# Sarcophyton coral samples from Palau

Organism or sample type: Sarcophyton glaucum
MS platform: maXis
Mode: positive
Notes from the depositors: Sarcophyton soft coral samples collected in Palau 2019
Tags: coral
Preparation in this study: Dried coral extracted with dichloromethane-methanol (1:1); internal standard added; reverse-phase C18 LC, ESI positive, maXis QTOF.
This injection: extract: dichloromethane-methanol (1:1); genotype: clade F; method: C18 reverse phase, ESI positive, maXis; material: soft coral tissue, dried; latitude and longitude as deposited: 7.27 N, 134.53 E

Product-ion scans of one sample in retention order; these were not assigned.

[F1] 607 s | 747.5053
strong (>30%): 744.5386 747.5043
medium (5-30%): 233.0653 251.0757 269.0873 325.2028 581.4529 684.5173 687.4824 745.5425

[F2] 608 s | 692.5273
strong (>30%): 692.5260
medium (5-30%): 374.2954 438.2967 439.3000 628.5283 629.5326
weak (<5%): 375.2982 440.2978 630.5376 690.5047

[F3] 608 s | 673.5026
strong (>30%): 352.3123 357.2314 613.4805 614.4832 673.5040
medium (5-30%): 108.0177 353.3140 358.2350 416.3130 671.4905

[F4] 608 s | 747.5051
strong (>30%): 744.5410 747.5059
medium (5-30%): 205.0663 233.0647 251.0750 269.0880 575.3552 687.4831 688.4894 745.5449

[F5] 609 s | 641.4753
strong (>30%): 385.2281 641.4761
medium (5-30%): 357.2326 383.2077 386.2316 500.4735 518.4929 581.4570 638.5342 639.4625

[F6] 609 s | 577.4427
strong (>30%): 577.4427
medium (5-30%): 295.1766 325.2033
weak (<5%): 237.1299 296.1781 323.1876 535.3969 574.4470 575.3978 575.4573

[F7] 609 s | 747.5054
strong (>30%): 251.0767 744.5431 745.5438 747.5046
medium (5-30%): 233.0659 269.0888 493.2906 578.5081 684.5209 687.4892

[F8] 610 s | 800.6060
strong (>30%): 800.6066
medium (5-30%): 104.0761 132.0752
weak (<5%): 105.0801 178.0877 281.0327 299.0497 476.1804 797.5864 798.5991

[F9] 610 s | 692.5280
strong (>30%): 628.5284 692.5271
medium (5-30%): 374.2957 381.2305 438.2959 439.2988 629.5332 637.4810
weak (<5%): 375.2953 690.5068

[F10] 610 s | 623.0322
strong (>30%): 369.1946 540.0044 623.0319
medium (5-30%): 262.2388 367.1799 370.1975 393.9630 475.9899 477.9845 558.0144

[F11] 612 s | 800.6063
strong (>30%): 800.6060
medium (5-30%): 104.0766 132.0753
weak (<5%): 105.0800 178.0861 184.0529 415.0316 472.3612 797.5654 798.5917

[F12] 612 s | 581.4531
strong (>30%): 325.2035 579.4382 581.4525
medium (5-30%): 307.1915 326.2071
weak (<5%): 147.0917 308.1951 323.1875 327.2124 578.4340

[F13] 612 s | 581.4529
strong (>30%): 325.2031 581.4518
medium (5-30%): 307.1915 326.2066 579.4368
weak (<5%): 133.0737 147.0914 323.1876 327.2116 578.4327

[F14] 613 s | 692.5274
strong (>30%): 438.2964 692.5272
medium (5-30%): 374.2944 439.2962 558.4804 628.5289 629.5312 689.5324 690.5376
weak (<5%): 449.2622

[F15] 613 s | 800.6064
strong (>30%): 800.6073
medium (5-30%): 104.0763 132.0753
weak (<5%): 105.0793 178.0861 472.3689 476.1759 526.2183 797.5673 798.5767

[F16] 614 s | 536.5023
strong (>30%): 262.2386
medium (5-30%): 250.2385 263.2422 280.2506
weak (<5%): 94.0331 256.2485 264.2455 281.2535 518.4908

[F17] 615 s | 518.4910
strong (>30%): 262.2388
medium (5-30%): 250.2387 263.2419 280.2498
weak (<5%): 94.0336 256.2490 281.2542

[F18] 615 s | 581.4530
strong (>30%): 579.4374
medium (5-30%): 323.1862 325.2039 327.2178 581.4504
weak (<5%): 262.2389 324.1897 578.4286 578.5853

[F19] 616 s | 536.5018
strong (>30%): 262.2384
medium (5-30%): 250.2373 263.2421 280.2502
weak (<5%): 94.0329 256.2482 264.2453 281.2544 518.4893

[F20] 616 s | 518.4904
strong (>30%): 262.2390
medium (5-30%): 94.0326 250.2375 263.2421 280.2516
weak (<5%): 121.0720 193.1757 256.2477 281.2543 515.3481

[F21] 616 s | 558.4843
strong (>30%): 558.4836
medium (5-30%): 299.1876 301.2010 303.2166 555.4382 556.4419
weak (<5%): 295.1391 303.1816 305.2346 307.1932

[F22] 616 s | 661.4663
strong (>30%): 658.5026 661.4661
medium (5-30%): 207.0453 225.0585 489.3112 546.3787 549.3377 550.3404 601.4438 659.5073

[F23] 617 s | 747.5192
strong (>30%): 747.5194
medium (5-30%): 431.2496 491.2749 492.2770 687.4955
weak (<5%): 493.2823 497.3036 688.4991 744.5305 745.5430

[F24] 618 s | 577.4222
strong (>30%): 321.1713 577.4217
medium (5-30%): 322.1738 323.1868 325.2020 575.4245 575.4585
weak (<5%): 133.0739 159.0932 324.1912

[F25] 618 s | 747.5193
strong (>30%): 497.3051 747.5178
medium (5-30%): 311.2457 313.2623 491.2750 493.2914 495.2870 688.5040 744.5610 745.5405

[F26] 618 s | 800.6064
strong (>30%): 800.6060
medium (5-30%): 104.0756 132.0745
weak (<5%): 178.0845 184.0517 237.0921 472.3570 544.3615 797.6089 798.6348

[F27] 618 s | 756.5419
strong (>30%): 753.5444 756.5408
medium (5-30%): 320.1380 584.3904 644.4172 696.5178 697.5161 752.5399 754.5519
weak (<5%): 645.4215

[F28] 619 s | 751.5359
strong (>30%): 751.5362
medium (5-30%): 495.2914 497.3059 749.5352
weak (<5%): 313.2618 496.2933 498.3068 499.3148 599.4984 748.5266

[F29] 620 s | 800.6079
strong (>30%): 800.6053
medium (5-30%): 104.0759 132.0753
weak (<5%): 105.0787 177.0668 178.0857 295.1400 797.5357 797.6049 797.7271

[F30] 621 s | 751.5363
strong (>30%): 751.5363
medium (5-30%): 465.2581 497.3068 599.5042 600.4968 748.5203 749.5342
weak (<5%): 495.2896 498.3107 598.4878

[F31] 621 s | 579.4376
strong (>30%): 579.4382
medium (5-30%): 323.1877 577.4227
weak (<5%): 171.0966 321.1717 324.1917 325.2038 326.2119 327.2223 576.4291

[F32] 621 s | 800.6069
strong (>30%): 800.6071
medium (5-30%): 104.0760 132.0755
weak (<5%): 123.0139 178.0854 472.3609 544.3651 733.5327 797.5612 798.5635

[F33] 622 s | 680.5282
strong (>30%): 680.5269
medium (5-30%): 374.2947 438.2968 439.2995 616.5289 617.5297
weak (<5%): 375.2983 600.5316 677.4896 678.5397

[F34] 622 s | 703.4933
strong (>30%): 703.4928
medium (5-30%): 447.2461
weak (<5%): 299.1880 347.2480 393.1990 448.2511 449.2574 555.4379 556.4378 701.5367

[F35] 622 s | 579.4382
strong (>30%): 576.4290 579.4371
medium (5-30%): 323.1877 324.1915 325.2039 464.3006 577.4283
weak (<5%): 321.1739 327.2193 577.3300

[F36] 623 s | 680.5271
strong (>30%): 438.2971 680.5264
medium (5-30%): 374.2953 399.2086 439.2999 616.5275 617.5304 677.5177
weak (<5%): 375.3002 677.4751

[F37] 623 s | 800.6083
strong (>30%): 800.6066
medium (5-30%): 104.0762 132.0751
weak (<5%): 105.0798 178.0842 181.0622 513.3390 733.5430 797.5718 798.6484

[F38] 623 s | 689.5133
strong (>30%): 689.5133
medium (5-30%): 433.2654 434.2683
weak (<5%): 436.2816 605.4536 606.4587 628.5277 686.4414 686.5323 687.5176

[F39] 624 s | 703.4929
strong (>30%): 703.4924
medium (5-30%): 438.2946 447.2467 448.2503 449.2604 642.5438 701.5411
weak (<5%): 374.2959 555.4359 643.5475

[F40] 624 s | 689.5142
strong (>30%): 689.5128
medium (5-30%): 433.2640 434.2702 436.2822 605.4545 686.4374 687.5294
weak (<5%): 372.2811 628.5317 686.5164

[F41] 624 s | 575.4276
strong (>30%): 575.4274
medium (5-30%): 463.3003 464.3024 573.4811
weak (<5%): 317.1945 321.1666 323.1855 351.1690 465.3055 572.4997

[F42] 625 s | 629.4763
strong (>30%): 629.4758
medium (5-30%): 265.1646 371.2109 627.4636 627.4990
weak (<5%): 193.0986 247.1517 372.2147 405.2911 626.5298

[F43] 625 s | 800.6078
strong (>30%): 800.6069
medium (5-30%): 104.0761 132.0751 735.5610
weak (<5%): 513.3383 733.5394 736.5615 797.5766 797.6201 798.5823

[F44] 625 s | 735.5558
strong (>30%): 735.5558
medium (5-30%): 451.2777 452.2816 733.5417
weak (<5%): 449.2603 450.2679 453.2826 480.3084 661.4761 670.5453

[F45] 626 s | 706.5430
strong (>30%): 449.2617 450.2648 706.5428
medium (5-30%): 374.2954 438.2964 447.2462 642.5430 643.5515 703.4936 704.4961

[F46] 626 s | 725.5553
strong (>30%): 725.5565
medium (5-30%): 469.3102 470.3130 685.4387
weak (<5%): 352.3104 416.3130 471.3165 593.5187 686.4421 723.5627

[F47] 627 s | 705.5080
strong (>30%): 449.2616
medium (5-30%): 450.2644
weak (<5%): 438.2956 451.2699 642.5446 703.4935 705.5073

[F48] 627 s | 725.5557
strong (>30%): 469.3096 725.5555
medium (5-30%): 470.3136
weak (<5%): 337.2631 409.2631 471.3122 551.3249 593.5093 685.4343 686.4391

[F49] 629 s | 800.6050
strong (>30%): 800.6052
medium (5-30%): 104.0758 132.0750 513.3375
weak (<5%): 105.0800 178.0868 511.3214 514.3412 544.3596 797.5797

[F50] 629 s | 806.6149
strong (>30%): 806.6143
weak (<5%): 802.6099 803.6157

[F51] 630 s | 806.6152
strong (>30%): 806.6150
weak (<5%): 496.3194 802.6112 803.6113

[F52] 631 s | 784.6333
strong (>30%): 276.2557
medium (5-30%): 259.2275 277.2582 294.2666 328.3099 424.3723 586.5547 587.5589 604.5653 766.6217

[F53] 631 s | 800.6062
strong (>30%): 800.6054
medium (5-30%): 104.0762 132.0745
weak (<5%): 133.0782 178.0873 472.3654 513.3319 514.3417 797.5896 798.5840

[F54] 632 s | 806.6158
strong (>30%): 806.6157
weak (<5%): 496.3190 738.5697 802.6111 803.6194 804.6348

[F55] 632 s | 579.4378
strong (>30%): 323.1874 579.4362
medium (5-30%): 324.1909 325.1984 577.4206
weak (<5%): 341.2000

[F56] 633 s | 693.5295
strong (>30%): 693.5298
medium (5-30%): 374.2945 438.2968 630.5439 631.5432
weak (<5%): 152.0450 411.2633 433.2667 434.2707 691.5197

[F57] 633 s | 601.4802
strong (>30%): 601.4796
medium (5-30%): 345.2316 541.4575 542.4598
weak (<5%): 255.1947 285.2028 346.2342 543.4659 599.4652 599.5404

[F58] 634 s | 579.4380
strong (>30%): 323.1878 579.4381
medium (5-30%): 324.1911 325.1997
weak (<5%): 341.1986

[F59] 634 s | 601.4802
strong (>30%): 601.4800
medium (5-30%): 345.2304 541.4578 542.4634 599.4630
weak (<5%): 255.1966 285.2065 301.2055 346.2362 598.4476

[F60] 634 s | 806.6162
strong (>30%): 806.6150
medium (5-30%): 803.6059
weak (<5%): 104.0759 175.0377 241.0931 641.5017 738.5599 739.5729 802.6099 804.5940
